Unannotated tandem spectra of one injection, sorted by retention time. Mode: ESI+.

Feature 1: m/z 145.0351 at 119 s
62.9295,4%; 84.9598,14%; 97.0075,11%; 102.9703,4%; 121.9661,20%; 122.0192,100%

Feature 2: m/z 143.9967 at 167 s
62.9294,5%; 84.9598,100%; 97.0077,18%; 98.0964,6%; 102.9702,26%; 120.0236,41%; 120.9809,10%; 121.9661,34%; 122.0192,76%

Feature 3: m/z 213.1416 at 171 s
88.0758,11%; 90.9036,7%; 129.0482,5%; 131.9297,40%; 131.9738,8%; 145.0424,10%; 149.9403,100%; 173.0003,9%; 193.8546,5%; 213.1420,38%

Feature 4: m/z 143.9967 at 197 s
62.9293,8%; 84.9598,92%; 97.0075,16%; 98.0964,4%; 102.9703,19%; 103.9555,4%; 120.0235,40%; 120.9807,9%; 121.9662,39%; 122.0191,100%

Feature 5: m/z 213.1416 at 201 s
90.9032,8%; 129.0476,29%; 131.9297,27%; 145.0427,40%; 149.9403,71%; 173.0004,12%; 179.1001,10%; 195.1314,28%; 197.1101,10%; 213.1416,100%

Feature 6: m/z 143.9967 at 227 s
62.9294,10%; 79.0179,10%; 84.9598,89%; 88.0231,6%; 97.0076,18%; 102.9702,23%; 120.0235,34%; 120.9810,9%; 121.9661,52%; 122.0191,100%

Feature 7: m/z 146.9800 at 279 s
64.9276,16%; 105.9538,8%; 105.9630,6%; 122.0193,7%; 123.9644,100%; 124.0148,26%; 128.9504,3%; 130.0285,3%; 142.0255,7%

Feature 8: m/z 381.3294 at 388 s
129.0476,15%; 145.0426,16%; 343.2804,3%; 363.3175,4%; 381.3293,100%

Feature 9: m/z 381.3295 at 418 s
73.9926,2%; 80.9481,3%; 81.0383,3%; 118.1337,3%; 129.0478,16%; 145.0427,23%; 240.9114,3%; 244.7605,3%; 363.3209,6%; 381.3294,100%

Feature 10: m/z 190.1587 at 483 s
149.0235,42%; 167.9500,5%; 190.1590,100%

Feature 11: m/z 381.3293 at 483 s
95.0155,2%; 129.0481,15%; 145.0427,18%; 147.0217,2%; 204.9930,2%; 316.7153,2%; 363.3195,3%; 381.3295,100%

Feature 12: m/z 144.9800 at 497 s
62.9294,18%; 103.9555,10%; 121.9660,100%; 144.9821,3%

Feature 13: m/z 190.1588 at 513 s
80.9481,3%; 147.0570,2%; 149.0233,25%; 190.1590,100%

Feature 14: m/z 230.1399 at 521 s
60.0849,7%; 80.9240,7%; 189.1138,9%; 211.1265,9%; 230.1401,100%

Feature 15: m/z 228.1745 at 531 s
211.1254,7%; 228.1750,100%

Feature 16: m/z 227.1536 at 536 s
69.0700,2%; 89.8726,1%; 90.9766,27%; 184.2027,1%; 205.8074,1%; 205.8837,1%; 227.1538,100%

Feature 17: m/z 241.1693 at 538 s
67.9398,4%; 91.8588,4%; 241.1700,100%

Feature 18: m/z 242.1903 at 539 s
60.8957,4%; 184.8892,26%; 242.1912,100%

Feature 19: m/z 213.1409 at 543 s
90.9031,13%; 129.0477,7%; 131.9298,43%; 145.0426,12%; 149.9405,100%; 167.9509,6%; 172.9562,6%; 195.1308,6%; 213.1404,57%

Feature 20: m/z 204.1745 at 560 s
72.9373,4%; 113.9637,100%; 120.9159,3%; 131.9742,58%; 180.9375,3%; 187.8881,3%; 204.1747,64%

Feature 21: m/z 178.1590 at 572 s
69.9775,2%; 88.0216,3%; 152.1070,12%; 178.1591,100%

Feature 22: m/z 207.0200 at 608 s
115.9640,100%; 116.9721,5%; 133.9746,32%; 165.9909,7%; 184.0020,10%

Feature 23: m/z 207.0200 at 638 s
115.9640,100%; 116.9718,4%; 133.9746,41%; 156.9908,4%; 165.9909,5%; 184.0012,16%

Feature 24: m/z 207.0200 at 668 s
115.9640,100%; 133.9745,33%; 156.9909,4%; 165.9910,10%; 184.0019,12%

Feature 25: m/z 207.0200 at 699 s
115.9641,100%; 133.9746,42%; 184.0013,13%

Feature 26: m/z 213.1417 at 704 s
90.9033,10%; 129.0477,28%; 131.0271,4%; 131.9297,29%; 145.0426,30%; 149.9405,70%; 179.0999,9%; 195.1315,22%; 197.1103,9%; 213.1416,100%

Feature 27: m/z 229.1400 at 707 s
90.9767,9%; 148.0870,10%; 164.9911,12%; 179.0068,21%; 180.0014,9%; 206.0202,8%; 207.0013,27%; 207.0194,15%; 211.1262,100%; 229.1388,20%

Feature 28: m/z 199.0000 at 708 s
91.0542,14%; 130.9663,4%; 148.9772,100%; 156.1748,3%; 199.0039,37%

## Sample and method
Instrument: Q Exactive
Method: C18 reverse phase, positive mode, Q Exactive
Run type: blank
Data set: ONR Primary - Rat - plasma
